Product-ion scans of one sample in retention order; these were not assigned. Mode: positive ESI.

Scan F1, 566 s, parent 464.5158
181.090; 153 | 215.025; 153 | 242.293; 144 | 307.166; 156 | 377.301; 150 | 402.325; 156 | 445.324; 169 | 448.476; 160 | 462.336; 150 | 464.521; 999

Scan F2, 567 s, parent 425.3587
97.101; 80 | 110.107; 77 | 152.165; 90 | 155.106; 74 | 169.129; 80 | 193.081; 129 | 221.040; 77 | 221.191; 75 | 277.142; 124 | 425.360; 999

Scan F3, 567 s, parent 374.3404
117.978; 299 | 123.038; 293 | 132.079; 477 | 133.088; 281 | 135.080; 304 | 150.092; 999 | 151.096; 477 | 263.120; 304 | 315.184; 287 | 374.341; 373

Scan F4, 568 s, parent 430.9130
106.088; 473 | 135.117; 428 | 140.120; 391 | 158.966; 999 | 226.949; 391 | 227.962; 458 | 373.314; 398 | 375.235; 413 | 429.242; 759 | 429.286; 496

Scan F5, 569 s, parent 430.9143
101.061; 191 | 158.962; 441 | 161.134; 298 | 213.125; 184 | 226.951; 514 | 373.224; 217 | 429.254; 485 | 429.290; 374 | 429.331; 430 | 429.367; 999

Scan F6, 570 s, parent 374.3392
55.999; 166 | 103.051; 170 | 113.060; 189 | 119.085; 180 | 123.039; 170 | 132.082; 327 | 150.090; 999 | 151.094; 405 | 247.177; 183 | 374.341; 268

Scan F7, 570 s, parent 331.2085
123.117; 196 | 171.076; 165 | 195.174; 158 | 203.026; 146 | 246.117; 142 | 253.146; 165 | 269.155; 192 | 274.158; 158 | 329.195; 323 | 331.207; 999

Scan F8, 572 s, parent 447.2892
107.084; 100 | 123.051; 88 | 149.026; 100 | 158.963; 92 | 333.210; 118 | 335.179; 96 | 445.270; 307 | 445.321; 270 | 445.365; 261 | 447.290; 999

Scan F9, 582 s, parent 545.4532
406.333; 188 | 433.372; 163 | 457.408; 226 | 457.438; 403 | 459.427; 160 | 527.436; 190 | 528.456; 174 | 542.413; 179 | 543.439; 472 | 545.453; 999

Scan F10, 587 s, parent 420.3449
114.092; 241 | 122.058; 999 | 178.125; 245 | 193.087; 333 | 249.186; 359 | 281.311; 267 | 307.171; 237 | 338.344; 434 | 360.327; 508 | 418.257; 302

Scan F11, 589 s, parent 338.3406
67.931; 177 | 109.097; 193 | 112.112; 189 | 121.064; 307 | 153.095; 181 | 181.074; 205 | 192.139; 201 | 225.134; 201 | 265.106; 189 | 338.342; 999

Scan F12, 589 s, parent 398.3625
100.077; 477 | 114.093; 459 | 128.956; 495 | 135.109; 477 | 137.053; 495 | 174.838; 468 | 203.106; 531 | 280.305; 999 | 299.315; 477 | 319.162; 495

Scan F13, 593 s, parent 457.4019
133.065; 176 | 137.053; 188 | 153.055; 184 | 183.061; 172 | 185.889; 176 | 189.086; 192 | 205.113; 184 | 352.189; 176 | 455.368; 176 | 457.398; 999

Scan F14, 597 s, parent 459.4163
109.102; 209 | 121.099; 181 | 208.074; 113 | 278.114; 126 | 333.296; 115 | 444.358; 154 | 457.312; 173 | 457.324; 147 | 457.401; 192 | 459.417; 999

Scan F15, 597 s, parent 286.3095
95.084; 999 | 119.085; 445 | 135.052; 495 | 152.148; 406 | 161.092; 396 | 195.099; 366 | 226.165; 366 | 227.079; 386 | 240.221; 406 | 284.245; 663

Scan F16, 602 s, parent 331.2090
123.113; 167 | 245.144; 160 | 261.105; 167 | 273.101; 143 | 273.147; 157 | 273.174; 157 | 274.168; 184 | 319.058; 153 | 329.180; 153 | 331.207; 999

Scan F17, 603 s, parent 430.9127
158.963; 999 | 167.114; 316 | 205.130; 322 | 253.073; 283 | 262.158; 372 | 273.141; 283 | 329.213; 389 | 359.213; 289 | 373.336; 339 | 429.292; 444

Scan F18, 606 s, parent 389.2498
107.089; 61 | 189.083; 61 | 200.209; 59 | 221.118; 57 | 223.170; 54 | 279.197; 52 | 285.159; 56 | 387.239; 125 | 387.318; 61 | 389.252; 999

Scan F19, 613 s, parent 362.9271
123.042; 173 | 153.060; 199 | 158.964; 743 | 182.886; 183 | 226.949; 211 | 239.095; 199 | 303.166; 224 | 336.325; 199 | 361.229; 669 | 361.268; 999

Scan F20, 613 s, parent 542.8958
502.488; 544 | 503.493; 215 | 539.601; 536 | 540.349; 250 | 540.568; 156 | 540.574; 218 | 541.119; 961 | 541.300; 183 | 541.349; 253 | 542.891; 999

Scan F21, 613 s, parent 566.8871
137.130; 254 | 158.963; 409 | 226.950; 999 | 282.315; 422 | 501.444; 217 | 520.572; 315 | 529.506; 217 | 564.374; 409 | 565.323; 247 | 565.361; 373

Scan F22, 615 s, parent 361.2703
108.053; 426 | 123.080; 554 | 158.963; 999 | 226.963; 465 | 233.081; 465 | 271.148; 445 | 303.182; 445 | 304.147; 445 | 304.197; 465 | 359.210; 613

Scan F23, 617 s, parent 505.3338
256.262; 250 | 277.135; 203 | 279.164; 189 | 415.319; 166 | 502.459; 160 | 503.258; 193 | 503.293; 177 | 503.350; 246 | 503.422; 341 | 505.335; 999

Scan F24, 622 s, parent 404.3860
192.072; 438 | 216.173; 400 | 218.950; 438 | 277.172; 615 | 313.197; 469 | 336.081; 400 | 345.195; 500 | 345.240; 584 | 361.241; 623 | 402.410; 999

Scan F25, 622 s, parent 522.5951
254.287; 112 | 262.255; 53 | 271.317; 115 | 290.222; 52 | 433.254; 79 | 519.322; 62 | 519.359; 76 | 519.395; 50 | 520.579; 190 | 522.599; 999

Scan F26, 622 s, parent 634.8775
158.962; 169 | 175.130; 154 | 226.951; 999 | 227.952; 163 | 247.206; 176 | 323.181; 128 | 531.466; 128 | 631.510; 231 | 632.491; 126 | 632.508; 170

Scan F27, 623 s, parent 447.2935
278.134; 85 | 385.307; 71 | 399.228; 71 | 405.387; 79 | 445.255; 126 | 445.283; 83 | 445.292; 110 | 445.329; 203 | 445.367; 287 | 447.294; 999

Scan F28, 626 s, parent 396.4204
80.088; 396 | 98.094; 337 | 123.038; 500 | 158.151; 532 | 173.002; 344 | 267.160; 376 | 283.111; 357 | 284.294; 999 | 394.410; 681 | 396.419; 661

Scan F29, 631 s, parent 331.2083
119.007; 99 | 158.084; 90 | 203.142; 92 | 223.128; 83 | 224.113; 94 | 256.013; 105 | 257.113; 88 | 321.683; 81 | 329.201; 79 | 331.209; 999

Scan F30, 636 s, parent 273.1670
105.072; 300 | 125.060; 300 | 135.009; 364 | 198.131; 464 | 228.176; 171 | 246.094; 278 | 256.167; 257 | 258.156; 164 | 271.159; 235 | 273.169; 999

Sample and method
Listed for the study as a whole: Acropora, Porites
Mass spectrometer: maXis
Material: coral or algae tissue disc
Setting: Millennium island
Extract: 70% methanol
Transect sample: B
Method: maXis qTOF positive mode
Study: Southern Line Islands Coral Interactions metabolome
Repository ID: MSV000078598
